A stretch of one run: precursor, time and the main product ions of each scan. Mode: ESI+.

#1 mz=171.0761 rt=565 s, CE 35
mz,intensity
153.082,100
139.160,36
130.035,19
154.126,13
143.157,10
111.124,9
125.105,8
129.151,7
141.170,5
150.019,5
109.095,3
101.138,3
107.088,3
115.110,3

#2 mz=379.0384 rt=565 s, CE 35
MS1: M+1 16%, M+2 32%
mz,intensity
311.005,100
310.002,30

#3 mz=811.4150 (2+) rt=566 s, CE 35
mz,intensity
736.617,100
680.081,38
737.458,18
788.163,15
666.174,12
1164.523,12
1165.569,10
680.884,9
1065.597,6
793.182,5
794.117,5
788.955,5
722.345,5
1222.615,4

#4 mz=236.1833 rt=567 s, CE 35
mz,intensity
166.189,100
180.168,20
218.026,15
159.148,10
179.225,6
190.106,5
177.230,4
176.007,3
195.166,3
207.252,2
118.099,2
142.136,1

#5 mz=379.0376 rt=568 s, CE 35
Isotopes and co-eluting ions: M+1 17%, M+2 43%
mz,intensity
310.977,100
310.075,44

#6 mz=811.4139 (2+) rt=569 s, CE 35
mz,intensity
736.650,100
680.169,49
737.454,21
788.240,19
1165.572,15
1164.574,15
666.098,14
722.677,11
680.993,11
793.555,8
788.953,7
1066.535,6
1221.576,5
1222.547,5

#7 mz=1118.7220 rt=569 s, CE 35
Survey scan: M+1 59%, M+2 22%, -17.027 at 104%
mz,intensity
1054.776,100

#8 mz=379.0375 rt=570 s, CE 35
mz,intensity
310.975,100
309.973,34

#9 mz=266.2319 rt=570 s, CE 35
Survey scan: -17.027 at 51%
mz,intensity
237.947,100
202.061,60
249.118,46
251.066,23
248.245,22
166.149,21
225.136,9
167.216,4
249.976,4
223.178,4
239.960,4
238.919,4
167.969,3
222.155,3

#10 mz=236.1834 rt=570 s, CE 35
mz,intensity
166.213,100
159.072,40
179.023,26
217.952,14
208.215,9
195.073,7
150.923,7
87.960,7
190.100,5
188.071,5
176.037,5
219.205,4
174.186,4
81.878,4

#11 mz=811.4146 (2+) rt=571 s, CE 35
mz,intensity
736.717,100
680.475,46
737.525,25
788.203,21
679.779,17
1165.584,14
666.153,13
722.669,13
1164.487,11
1222.669,7
793.289,6
1065.492,6
794.147,6
1066.469,6

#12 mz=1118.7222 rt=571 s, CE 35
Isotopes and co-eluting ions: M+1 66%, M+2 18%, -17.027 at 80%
mz,intensity
1087.351,100

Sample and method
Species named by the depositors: Brassica oleracea var. capitata
Acquired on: LTQ-FT (Thermo Fisher Scientific)
Sample: tissue: leaf; organism: Brassica oleracea var. capitata; cultivar: Teruyoshi
Project: Comparison of leaf metabolites among cabbage varieties
